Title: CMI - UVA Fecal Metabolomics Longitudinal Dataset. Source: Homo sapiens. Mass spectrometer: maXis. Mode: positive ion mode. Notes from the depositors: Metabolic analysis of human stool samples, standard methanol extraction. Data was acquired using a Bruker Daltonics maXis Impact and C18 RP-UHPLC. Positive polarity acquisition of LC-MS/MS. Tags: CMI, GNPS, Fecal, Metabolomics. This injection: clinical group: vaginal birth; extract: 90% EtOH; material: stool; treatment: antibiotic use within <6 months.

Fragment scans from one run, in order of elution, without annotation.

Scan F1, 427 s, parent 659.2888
- Abundant (>30%): 659.2920
- Low abundance (<10%): 99.0838 141.0952 209.0763 214.8512 215.1431 220.9790 223.0296 223.1130 227.9876 250.2188 292.2089 297.1181 305.2567 313.2761 323.2213 339.0712 343.2339 347.2258 357.2824 365.1600 365.1986 375.2580 450.2886 477.1533 502.7493 515.9832 530.4312 535.0471 557.4887 580.6788 583.2643 609.6662 622.2331 639.6359 655.5702

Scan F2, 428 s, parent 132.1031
- Abundant (>30%): 86.0957 132.1017
- Less abundant (10-30%): 115.9620
- Low abundance (<10%): 88.0062 118.0215

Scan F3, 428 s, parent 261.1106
- Abundant (>30%): 261.1124
- Less abundant (10-30%): 135.0013 231.9004 243.8901
- Low abundance (<10%): 79.0531 97.0995 119.9534 126.9661 135.9254 155.0185 174.9623 193.8806 194.0058 215.8713 235.9245 249.9187

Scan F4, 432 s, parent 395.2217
- Abundant (>30%): 116.9748 143.0012 174.9902 189.0052 331.1790 349.1853 367.2017
- Less abundant (10-30%): 83.0842 93.0693 108.9468 128.9626 140.9857 146.9953 149.1395 154.9889 155.0324 156.9832 157.0138 158.9975 170.9943 173.0106 180.0073 184.9863 191.0015 191.0232 199.0261 201.0135 205.0163 209.0898 243.0943 313.1690 332.1871 349.0851 350.1953 368.2100 369.1924

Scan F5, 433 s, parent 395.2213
- Abundant (>30%): 116.9722 173.0107 203.1842 313.1690 331.1830 332.1805 349.1917 350.1975 351.1836 367.1990 368.2022
- Less abundant (10-30%): 123.1153 128.9879 130.9993 139.9966 140.9908 143.0007 147.1210 148.9611 149.0194 156.9969 157.9812 161.1305 167.0130 170.9972 181.0464 183.0519 189.0070 191.0005 203.0241 209.0968 243.0670 283.7821 353.2876 370.1944 393.2222

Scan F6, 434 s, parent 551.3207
- Abundant (>30%): 551.3241
- Less abundant (10-30%): 95.0090
- Low abundance (<10%): 81.0699 99.0836 121.1018 125.0556 128.0618 133.9720 170.9973 173.0158 207.0363 212.7670 212.9172 223.0656 225.0422 226.0386 226.1357 231.1765 256.9709 271.1242 283.1202 285.0120 288.8983 297.9765 300.0657 311.2804 355.0697 379.1537 382.1402 393.1841 441.3644 449.2626 477.2503 531.0001 548.4120 549.3063

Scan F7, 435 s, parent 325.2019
- Abundant (>30%): 325.1998
- Less abundant (10-30%): 143.0947 151.0732 261.8923 289.2243 297.9031 323.2155
- Low abundance (<10%): 97.1004 115.9620 123.1169 143.0045 158.9871 191.1039 192.8739 200.8745 207.1435 215.8875 220.8477 233.9068 238.8782 243.8873 251.9135 262.8452 263.8936 269.1376 279.9108 285.2796 309.1390 323.1420 323.3122

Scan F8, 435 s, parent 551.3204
- Abundant (>30%): 225.0441 551.3183
- Less abundant (10-30%): 91.0599 115.9641 121.0702 207.0336 209.0138 220.0177 223.0670 229.9205 281.0606 299.0593 355.0702 359.0164 477.2473
- Low abundance (<10%): 97.0621 109.1024 135.9697 153.0042 154.9347 176.9971 234.9207 251.9620 266.9945 299.9536 303.0198 311.3028 337.9385 371.0987 449.2721 452.4755 504.0962 516.3493 537.0116 537.4897 545.9786

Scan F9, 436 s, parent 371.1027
- Abundant (>30%): 285.0144 303.0262 331.3015 355.0696
- Less abundant (10-30%): 111.1145 125.9679 127.0914 132.9877 135.0771 139.0434 149.0451 149.1028 169.9556 182.0936 225.0483 242.9431 267.0107 268.9751 278.9742 281.0518 300.0576 313.2969 326.0014 351.9293 356.0710 357.0713 358.0792 369.2737
- Low abundance (<10%): 77.0035 91.0564 119.0564 131.0932 245.0146 250.9726 267.0485 286.0138

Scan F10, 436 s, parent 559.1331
- Abundant (>30%): 559.1338
- Less abundant (10-30%): 197.0808 223.0571 225.0632 227.0433 340.2231 358.0655
- Low abundance (<10%): 90.0553 164.9247 175.0264 181.1630 191.0025 201.8981 205.0098 208.0406 210.9917 244.0726 258.1568 267.1651 285.0192 288.0032 307.1964 319.2305 324.1546 335.8140 356.0709 357.0648 368.2615 373.0892 374.0972 390.8735 403.7416 412.4154 540.5332 557.3168 557.3634

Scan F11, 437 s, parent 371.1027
- Abundant (>30%): 91.0579 131.0872 285.0120 331.3036 355.0722 356.0737 357.0712
- Less abundant (10-30%): 75.0838 77.0074 95.0176 97.0999 107.0498 125.9711 132.9973 137.9655 139.0762 141.0912 147.0839 167.0634 175.1465 180.0030 202.9907 213.1619 218.1293 250.9764 251.9723 268.9802 286.8996 299.0640 303.1043 305.0159 315.0467 332.3115 349.3044 358.0877 369.3052

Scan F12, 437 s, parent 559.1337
- Abundant (>30%): 559.1318
- Low abundance (<10%): 81.0731 89.0530 109.0643 145.1089 159.0126 180.9278 197.0829 209.9529 225.0416 225.0676 226.0402 227.0455 249.9856 261.1411 263.0699 266.1476 267.9979 283.1526 299.0608 301.0492 327.0314 329.1690 331.3072 355.0725 357.0672 365.1897 374.0872 375.3318 423.2776 496.8116 500.7290 530.4652 531.1693 551.5748 557.3453

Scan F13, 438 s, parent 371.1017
- Abundant (>30%): 77.0035 91.0596 266.9949 285.0114 287.0056 313.2877 331.3010 332.3097 349.3147 355.0659 356.0787
- Less abundant (10-30%): 79.0203 84.0468 95.0008 103.0864 111.0490 115.0581 121.0639 123.0499 149.0603 153.0538 155.0877 163.1473 167.0542 181.2003 194.9946 212.9655 219.8721 239.0753 241.1799 268.9409 285.9866 286.0231 357.0637 362.2228 369.2605

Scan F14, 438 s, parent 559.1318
- Abundant (>30%): 559.1320
- Less abundant (10-30%): 299.0795 357.0697
- Low abundance (<10%): 91.0589 125.0602 127.0686 149.0431 154.9641 167.0710 171.1046 181.0529 188.8403 217.0923 223.0626 225.0593 235.0402 245.0779 245.1499 248.9960 266.0690 266.9925 313.2745 321.2491 332.8051 358.0311 371.1126 373.1071 384.7119 384.7331 411.3723 422.6892 435.0850 452.3860 468.3271 535.9589 552.1855

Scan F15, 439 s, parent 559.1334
- Abundant (>30%): 559.1301
- Less abundant (10-30%): 123.1158 151.0265 175.0011 181.0799 182.0961 191.0371 192.1026 202.8533 216.0000 224.0744 291.1434 295.9379 300.0653 301.9574 314.2716 314.9798 317.1733 319.0869 337.1000 344.0865 358.0760 371.1077 373.0928 375.0938 411.0193 431.0975 467.9105 508.3679 522.3864 556.7927 557.3894 557.4335
- Low abundance (<10%): 309.2752 313.2518 388.1985

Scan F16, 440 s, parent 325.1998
- Abundant (>30%): 325.2019
- Less abundant (10-30%): 83.0866 85.0655 85.1032 99.0810 105.0463 111.0804 111.1173 121.1022 122.1042 125.0943 129.0924 131.0003 135.9713 139.1124 140.9846 149.1352 155.1483 155.9739 157.0959 158.9573 181.0805 194.8675 210.8849 215.8960 222.8647 230.8527 241.0721 247.2450 259.9075 261.8985 263.8925 265.2559 284.2953 294.2881 323.1440

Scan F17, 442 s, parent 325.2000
- Abundant (>30%): 261.8961 325.2038
- Less abundant (10-30%): 77.0087 84.0891 105.0337 107.0875 109.1031 114.9497 129.1322 133.9818 143.1029 148.9631 163.1514 165.1328 192.8723 193.1223 204.8555 209.0763 209.1879 210.1166 210.8860 223.0939 228.8931 234.9028 238.8852 243.8849 261.8173 262.8969 265.2478 275.1327 279.2579 280.9057 283.0887 284.2987 294.2756 301.8906

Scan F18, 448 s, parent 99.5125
- Abundant (>30%): 88.0038 97.0095 98.0092
- Less abundant (10-30%): 87.0056 89.0034
- Low abundance (<10%): 78.9966 93.0025 97.0604

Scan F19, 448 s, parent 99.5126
- Abundant (>30%): 88.0036 97.0099 98.0057
- Less abundant (10-30%): 89.0019
- Low abundance (<10%): 78.9985

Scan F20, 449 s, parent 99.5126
- Abundant (>30%): 97.0100
- Less abundant (10-30%): 88.0039 89.0012 98.0077
- Low abundance (<10%): 80.0046 84.9468 84.9961

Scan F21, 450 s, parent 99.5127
- Abundant (>30%): 88.0050 97.0096
- Less abundant (10-30%): 98.0087
- Low abundance (<10%): 78.9987 89.0001 93.0005

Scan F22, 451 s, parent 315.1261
- Abundant (>30%): 105.0323 149.0613
- Less abundant (10-30%): 75.0280 116.9735 117.0772 150.0640 273.6937
- Low abundance (<10%): 77.0371 99.0620 118.0742 133.9240 136.0863 142.0766 145.1055 149.0100 151.0657 153.0951 153.9361 156.9902 163.9433 171.9922 193.8654 209.0080 223.0717 230.9747 237.0429 238.9821 252.8464 252.9039 254.9901 264.1287 264.2330 269.8760 279.2296 288.1465

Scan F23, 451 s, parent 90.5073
- Abundant (>30%): 78.9986 83.9975 88.0048
- Less abundant (10-30%): 84.9373

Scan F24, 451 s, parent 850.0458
- Abundant (>30%): 807.9993
- Less abundant (10-30%): 245.9350 265.2575 675.9798 808.9989 850.0500
- Low abundance (<10%): 97.1002 98.0000 99.0440 135.1160 143.0831 167.1065 175.9892 201.1319 212.9140 226.9112 227.9243 229.1269 234.9605 244.9931 246.9209 265.1099 268.9379 283.2701 325.1870 339.0989 339.1544 391.3211 393.2079 453.2948 539.4081 563.9621 638.4460 676.9777 679.9695 815.7313

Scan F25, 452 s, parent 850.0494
- Abundant (>30%): 808.0037
- Less abundant (10-30%): 228.9103 245.9345 543.9569 809.0007 850.0525
- Low abundance (<10%): 89.0621 132.9901 133.0295 164.9607 223.0681 225.9364 246.8722 261.2205 268.9186 271.1842 271.8006 277.9506 283.2645 284.2783 346.2428 359.9421 367.6794 393.7925 411.9541 440.0132 451.9569 459.6815 460.9917 529.5149 540.2941 563.9734 635.9803 675.9680 808.4409 846.7936

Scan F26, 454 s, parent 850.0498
- Abundant (>30%): 808.0056
- Less abundant (10-30%): 212.9220 319.9369 809.0002 850.0514
- Low abundance (<10%): 154.0651 155.9829 164.1534 180.1124 193.1038 210.9243 227.9297 228.9054 245.9417 246.9221 249.9029 250.9119 294.1028 307.2044 321.9305 356.0817 358.7455 429.9466 445.0234 451.9553 467.3101 505.5522 544.9540 553.2730 563.9675 666.1631 675.9139 675.9677 675.9948 676.9770 807.8965

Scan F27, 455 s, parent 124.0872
- Abundant (>30%): 124.0897
- Less abundant (10-30%): 115.9642 116.9728
- Low abundance (<10%): 80.0575 84.0541 97.9524 102.9560

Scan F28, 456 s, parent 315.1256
- Abundant (>30%): 105.0313 149.0608
- Less abundant (10-30%): 95.0855 106.0379 109.1001 121.0991 125.9605 141.1054 150.0595 155.1086 181.0822 219.1738 308.0357 313.3667
- Low abundance (<10%): 106.1287 112.0380 116.9740 128.0788 139.9858 167.8587 215.8905 218.8735 233.8534 251.8683 276.9083 292.8961 293.9380 313.3002

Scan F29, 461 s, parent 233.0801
- Abundant (>30%): 233.0829
- Less abundant (10-30%): 116.9722 209.0373 228.8903
- Low abundance (<10%): 92.9472 115.9647

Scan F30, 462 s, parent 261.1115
- Abundant (>30%): 261.1110
- Less abundant (10-30%): 116.9730 145.0137 158.0883 172.8661 192.8686 217.8895 218.8870 228.8931 233.9070 236.9918 238.8795 243.8928 255.9015
- Low abundance (<10%): 108.0886 208.8765 215.8739 235.8922 244.8809 246.8974 253.8990 254.9050

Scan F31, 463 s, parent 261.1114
- Abundant (>30%): 261.1118
- Less abundant (10-30%): 139.9874 145.9955 192.9859 206.0168 210.8812 228.8988 229.9007 230.8673 237.8949 244.1512 255.9049
- Low abundance (<10%): 116.9815 148.9443 184.8831 215.8951 217.8543 243.8768 251.9085

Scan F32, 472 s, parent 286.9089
- Abundant (>30%): 115.9635 210.8889 228.8960 245.8839
- Less abundant (10-30%): 81.0715 85.0995 95.0479 95.0863 98.9550 111.1119 116.9695 119.9716 123.1154 174.8745 182.1328 192.8740 194.8737 202.8608 204.8690 213.8891 222.8783 225.1599 229.8994 230.8685 232.8704 233.8992 234.8991 235.8968 243.8701 250.1630 251.9167 258.8838 262.8980 263.8902 264.8754 272.0728

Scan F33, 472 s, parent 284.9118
- Abundant (>30%): 243.8886 261.8976 279.9024
- Less abundant (10-30%): 82.0775 98.9597 116.9727 118.9656 126.9680 127.0259 133.9738 136.1209 148.9628 159.1377 161.9711 173.1581 194.8668 202.8668 212.8814 213.8956 225.0950 228.8921 230.8768 233.8994 238.8831 245.8826 251.9092 256.8835 262.9013 263.8679 263.9070 267.9099 283.1741
- Low abundance (<10%): 167.1096 210.8872 229.8990 248.2508

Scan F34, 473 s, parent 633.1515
- Abundant (>30%): 633.1532
- Less abundant (10-30%): 158.0944 225.0656 264.2740 286.0073 309.8219 373.0834 389.2610
- Low abundance (<10%): 91.0622 123.1154 124.1125 142.0684 148.0791 149.0424 151.1204 157.1241 174.8593 193.1797 207.0355 223.0766 227.0358 239.1491 278.7945 284.8139 296.9173 299.0777 302.0562 338.0247 358.0695 402.7513 412.7343 433.1101 463.3396 524.1894 566.1376 629.4096

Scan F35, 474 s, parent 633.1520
- Abundant (>30%): 633.1499
- Less abundant (10-30%): 249.9913 373.0919
- Low abundance (<10%): 82.9459 117.0932 147.0638 147.0827 151.0404 152.0302 182.1252 207.0294 214.0722 223.0712 225.0394 250.9887 264.0524 267.2910 268.1934 283.0247 285.0194 285.0939 287.0147 288.8881 305.8272 355.0724 356.0627 373.1410 395.0964 397.1862 432.0741 445.3101 507.2830 523.6910 595.4902 596.6334 630.5997

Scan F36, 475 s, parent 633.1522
- Abundant (>30%): 633.1527
- Less abundant (10-30%): 225.0440 357.0695 373.0990
- Low abundance (<10%): 75.0444 149.0454 207.0306 208.0333 209.0099 223.0649 248.9978 249.0411 250.9738 253.1912 264.2712 268.9824 269.0051 278.2720 284.8054 285.0088 297.0780 298.0849 301.0582 317.1615 330.1914 355.0852 356.0743 359.0378 360.0255 371.0995 372.0974 445.0903 448.1061 500.0794 545.6495 630.4798

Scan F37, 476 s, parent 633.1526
- Abundant (>30%): 633.1504
- Low abundance (<10%): 79.0649 97.1054 146.9404 172.1349 191.0003 207.0331 209.0329 209.0764 210.0379 223.0692 224.0722 225.0581 226.0422 264.2672 268.9953 282.0475 282.7665 283.0530 285.0144 290.1638 293.9140 299.0723 301.0626 345.1477 355.0723 355.7867 357.0667 370.2342 371.0945 372.1038 375.0737 407.7193 431.0836 558.8886 631.1952

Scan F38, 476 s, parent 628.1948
- Abundant (>30%): 209.0149 223.0654 225.0462 285.0132 355.0692 371.1070
- Less abundant (10-30%): 147.0696 190.9998 207.0358 248.9888 267.0044 268.9727 281.0504 282.0562 297.0945 299.0707 301.0647 356.0789 357.0722 359.0285 372.1010 373.0885 445.1274
- Low abundance (<10%): 92.0575 131.0888 265.0210 284.0601 300.0626 303.0580 361.0344 373.1254 385.1059 391.3170 394.0945 431.0771 625.5610

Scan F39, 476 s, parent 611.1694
- Abundant (>30%): 223.0653 225.0443 250.9654 266.9977 285.0076 355.0678 359.0259 371.1014 609.3671
- Less abundant (10-30%): 91.0584 147.0673 190.8694 207.0315 209.0124 226.0375 227.0252 248.9929 268.9773 287.0099 299.0665 301.0626 356.0746 357.0786 358.0727 360.0692 372.0990 373.0885 430.0871 432.0964 446.1231
- Low abundance (<10%): 109.1020 178.9627 251.1236 289.0657 418.9888 429.0843

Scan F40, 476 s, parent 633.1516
- Abundant (>30%): 633.1538
- Less abundant (10-30%): 209.0169 225.0408 267.9973 299.0648 357.0622 373.0894 374.0955
- Low abundance (<10%): 121.1015 122.0632 123.0795 138.0584 144.9769 166.9787 183.1357 190.9041 191.0031 203.1042 210.0243 223.0622 224.0652 226.0475 227.0380 228.0114 267.0072 270.9755 276.1198 283.0483 320.1913 353.1907 363.2585 373.1117 376.2914 389.0431 551.2355 595.3128
